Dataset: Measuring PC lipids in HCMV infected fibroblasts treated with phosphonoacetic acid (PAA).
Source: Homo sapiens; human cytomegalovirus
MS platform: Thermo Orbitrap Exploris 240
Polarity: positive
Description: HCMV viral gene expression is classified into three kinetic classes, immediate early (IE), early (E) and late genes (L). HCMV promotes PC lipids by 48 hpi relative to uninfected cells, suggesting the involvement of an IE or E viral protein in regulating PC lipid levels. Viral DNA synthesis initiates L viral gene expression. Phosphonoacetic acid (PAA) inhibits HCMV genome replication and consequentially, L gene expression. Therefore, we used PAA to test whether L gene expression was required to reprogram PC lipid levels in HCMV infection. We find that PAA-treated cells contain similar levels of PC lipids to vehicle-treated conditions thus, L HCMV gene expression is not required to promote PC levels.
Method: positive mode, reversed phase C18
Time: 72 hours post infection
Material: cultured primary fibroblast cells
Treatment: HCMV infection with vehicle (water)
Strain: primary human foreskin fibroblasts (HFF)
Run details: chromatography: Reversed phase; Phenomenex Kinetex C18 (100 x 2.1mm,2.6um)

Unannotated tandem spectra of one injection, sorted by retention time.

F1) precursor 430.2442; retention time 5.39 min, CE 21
60.081 101
62.972 70
67.020 74
73.047 107
82.992 77
158.964 605
311.294 120
319.925 76
360.028 96
430.244 999

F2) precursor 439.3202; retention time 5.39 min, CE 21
57.070 891
103.068 804
104.045 901
213.246 783
221.180 790
319.909 786
377.291 999

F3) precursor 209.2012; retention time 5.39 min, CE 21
135.080 9
149.023 52
167.034 7
209.201 999

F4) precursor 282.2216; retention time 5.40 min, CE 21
58.975 25
84.007 26
90.948 28
203.070 28
234.100 24
247.243 24
265.253 47
282.222 999

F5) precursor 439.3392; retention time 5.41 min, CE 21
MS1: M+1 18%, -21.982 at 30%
439.340 999

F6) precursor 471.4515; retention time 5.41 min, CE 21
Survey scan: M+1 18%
88.112 999
155.103 254
158.091 261
174.104 263
193.913 228
280.973 262
292.217 310
301.041 260
395.222 301
449.884 277

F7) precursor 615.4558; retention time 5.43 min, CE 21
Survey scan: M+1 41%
133.086 151
145.065 37
177.112 45
342.990 32
606.943 67
607.448 46
615.454 999

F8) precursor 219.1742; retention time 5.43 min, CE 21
61.029 13
219.174 999

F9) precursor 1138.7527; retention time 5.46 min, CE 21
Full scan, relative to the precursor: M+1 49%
219.174 56
563.227 335
619.290 223
675.352 240
729.291 209
731.415 294
785.352 78
787.478 105
843.536 99
1138.754 999

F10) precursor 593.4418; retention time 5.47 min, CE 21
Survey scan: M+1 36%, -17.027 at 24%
133.086 203
177.112 141
280.986 50
346.206 62
355.072 57
414.701 49
465.824 52
564.921 47
584.924 57
593.442 999

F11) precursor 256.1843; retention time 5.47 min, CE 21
194.009 90
256.184 999

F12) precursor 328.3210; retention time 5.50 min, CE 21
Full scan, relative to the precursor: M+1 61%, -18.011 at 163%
62.060 521
129.119 69
133.889 59
134.820 65
328.321 999

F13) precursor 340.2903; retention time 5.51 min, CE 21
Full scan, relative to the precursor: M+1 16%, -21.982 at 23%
305.313 5
340.290 999

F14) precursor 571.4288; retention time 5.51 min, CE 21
133.086 159
177.112 158
199.126 66
225.149 62
237.904 62
372.232 60
373.245 71
543.162 65
562.918 96
571.426 999

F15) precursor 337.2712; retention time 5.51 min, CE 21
103.072 20
234.987 18
253.885 19
256.263 49
287.994 19
321.316 36
337.272 999

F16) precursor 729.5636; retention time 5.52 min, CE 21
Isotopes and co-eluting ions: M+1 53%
339.288 58
413.266 999

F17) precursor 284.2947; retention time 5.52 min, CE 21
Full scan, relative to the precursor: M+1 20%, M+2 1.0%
284.294 999

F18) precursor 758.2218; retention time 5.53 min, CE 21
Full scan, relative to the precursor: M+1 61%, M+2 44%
184.073 124
281.050 99
299.062 228
341.018 80
355.070 111
359.029 119
415.036 89
429.089 113
503.108 82
758.221 999

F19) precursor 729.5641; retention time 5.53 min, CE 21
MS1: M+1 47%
113.101 94
184.073 161
190.239 88
275.719 99
339.286 104
344.427 91
389.039 120
413.266 956
414.270 999
473.102 95

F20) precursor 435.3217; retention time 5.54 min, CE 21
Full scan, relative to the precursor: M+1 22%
69.097 38
90.012 44
103.014 44
172.058 47
435.325 999

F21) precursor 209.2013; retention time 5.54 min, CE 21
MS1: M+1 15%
149.023 76
167.034 11
209.201 999

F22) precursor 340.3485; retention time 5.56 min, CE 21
96.003 33
97.976 34
161.939 33
201.089 32
203.085 223
340.347 999

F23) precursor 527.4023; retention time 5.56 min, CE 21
133.086 486
177.112 342
202.090 278
332.843 135
339.286 138
414.932 138
424.796 128
511.733 137
518.890 514
527.401 999

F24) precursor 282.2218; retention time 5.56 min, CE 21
129.845 18
203.085 86
266.070 18
282.222 999

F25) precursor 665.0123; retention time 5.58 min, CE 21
150.122 94
180.210 93
184.073 999
370.994 99
381.297 127
454.128 94
497.269 109
552.331 105
608.396 129
665.011 330

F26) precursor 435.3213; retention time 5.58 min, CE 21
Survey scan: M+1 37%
58.922 115
149.023 219
158.099 117
167.034 139
203.085 999
204.208 118

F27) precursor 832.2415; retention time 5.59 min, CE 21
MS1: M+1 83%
158.964 343
184.073 535
208.996 185
281.051 279
299.061 228
300.062 262
355.070 999
356.070 740
360.026 206
757.843 187

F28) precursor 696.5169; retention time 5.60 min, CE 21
184.074 999
186.134 156
191.783 180
221.085 316
227.999 160
268.951 153
273.157 162
369.122 342
414.269 349
506.360 182

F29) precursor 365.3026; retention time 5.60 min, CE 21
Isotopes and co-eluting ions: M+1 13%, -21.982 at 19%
365.302 999

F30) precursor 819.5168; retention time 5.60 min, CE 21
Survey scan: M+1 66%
116.904 710
153.985 669
165.140 623
171.012 615
184.074 999
189.225 597
200.906 625
257.010 672
267.235 638
751.416 704

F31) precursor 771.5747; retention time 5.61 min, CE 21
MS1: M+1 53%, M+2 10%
301.141 39
381.298 36
413.266 999
414.270 34

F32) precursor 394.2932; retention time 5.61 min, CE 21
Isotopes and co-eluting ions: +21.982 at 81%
57.070 555
71.086 547
127.104 356
149.023 883
150.027 857
151.028 999
152.031 508
169.038 483
209.118 422
283.084 390

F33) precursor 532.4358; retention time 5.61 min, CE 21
60.081 165
142.123 999
203.790 180
308.314 152

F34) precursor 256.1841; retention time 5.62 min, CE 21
88.076 25
194.009 78
256.184 999

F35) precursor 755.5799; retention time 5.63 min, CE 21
124.901 64
258.298 69
266.980 61
323.226 101
365.304 153
413.266 999
413.298 103
415.273 128
663.526 103
681.536 77

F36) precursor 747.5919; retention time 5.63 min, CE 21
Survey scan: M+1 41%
407.294 7
481.331 6
747.592 999

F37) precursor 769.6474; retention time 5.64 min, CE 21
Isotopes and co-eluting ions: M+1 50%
184.073 15
338.191 13
341.305 16
370.985 9
441.655 9
510.845 9
643.211 11
745.614 9
752.524 11
769.650 999

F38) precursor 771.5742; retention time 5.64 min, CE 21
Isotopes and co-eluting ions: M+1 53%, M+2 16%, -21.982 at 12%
146.920 36
184.074 66
203.085 168
221.086 34
239.095 39
381.297 73
413.233 56
413.266 525
414.270 999
415.272 687

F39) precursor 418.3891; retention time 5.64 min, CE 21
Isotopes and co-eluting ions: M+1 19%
53.467 999
72.875 972
89.231 925
102.527 901
265.352 817
291.891 922
322.587 846

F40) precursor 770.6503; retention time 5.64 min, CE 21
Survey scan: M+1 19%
301.142 41
338.191 50
341.305 62
381.298 47
413.266 999
696.498 38
752.524 45
770.653 579

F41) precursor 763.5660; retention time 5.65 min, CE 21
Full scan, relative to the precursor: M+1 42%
633.500 6
763.566 999

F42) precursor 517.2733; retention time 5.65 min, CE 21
158.964 135
202.060 32
381.298 999

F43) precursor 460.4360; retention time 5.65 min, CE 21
142.185 935
193.995 930
210.981 999
224.093 941
393.691 954

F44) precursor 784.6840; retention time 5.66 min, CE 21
88.112 29
184.074 34
203.085 83
306.956 18
382.301 19
393.298 26
394.300 52
427.289 27
739.592 19
784.683 999

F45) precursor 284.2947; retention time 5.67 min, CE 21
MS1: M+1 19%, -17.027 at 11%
284.294 999

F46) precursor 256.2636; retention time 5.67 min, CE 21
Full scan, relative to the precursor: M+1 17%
194.009 19
256.263 999

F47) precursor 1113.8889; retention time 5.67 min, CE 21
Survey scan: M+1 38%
141.998 6
165.031 6
203.085 27
249.900 6
522.790 6
572.237 6
773.586 7
847.628 10
1113.888 999

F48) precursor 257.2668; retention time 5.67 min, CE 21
71.002 6
107.924 5
138.096 5
151.943 6
170.923 6
195.013 8
257.267 999

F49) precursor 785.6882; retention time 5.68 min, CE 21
95.860 70
184.074 274
395.310 77
399.296 130
404.778 72
427.290 148
520.640 74
665.553 199
739.592 158
785.686 999

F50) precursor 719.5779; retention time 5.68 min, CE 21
184.073 195
185.076 32
202.170 8
329.245 7
435.056 9
511.988 8
640.906 8
719.578 999

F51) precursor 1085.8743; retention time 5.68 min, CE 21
900.429 5
1085.874 999

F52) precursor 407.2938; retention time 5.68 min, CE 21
119.894 26
166.994 21
167.902 26
361.327 41
407.294 999

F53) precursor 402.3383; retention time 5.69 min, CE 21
80.987 261
86.884 240
90.102 264
235.764 275
267.268 727
283.264 319
284.916 283
385.313 999
402.341 832

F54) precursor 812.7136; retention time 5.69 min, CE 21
88.112 999
153.007 118
184.073 283
207.998 320
275.259 127
506.427 122
531.402 128
627.534 186
647.532 127
812.714 774

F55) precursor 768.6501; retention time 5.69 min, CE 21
88.112 141
103.123 147
144.925 150
184.073 270
238.760 140
430.287 160
484.355 231
573.852 151
589.155 145
768.652 999

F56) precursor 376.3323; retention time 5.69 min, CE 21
68.894 528
111.971 590
127.829 524
223.896 535
238.020 569
284.030 634
326.889 688
341.306 999

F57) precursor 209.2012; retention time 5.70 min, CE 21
149.023 282
167.034 41
209.201 999

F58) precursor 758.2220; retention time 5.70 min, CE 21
149.045 92
184.073 228
281.051 157
299.062 331
355.070 144
359.028 188
415.036 146
429.090 156
503.107 166
758.222 999

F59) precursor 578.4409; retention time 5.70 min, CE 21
101.924 172
104.107 760
158.964 186
184.073 999
379.214 168
381.298 236
508.914 164
517.431 163
533.237 407
534.249 170

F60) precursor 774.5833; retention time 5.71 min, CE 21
82.970 148
147.963 173
184.073 999
203.085 939
413.266 303
414.269 382
415.272 284
416.276 287
461.561 156
542.834 201
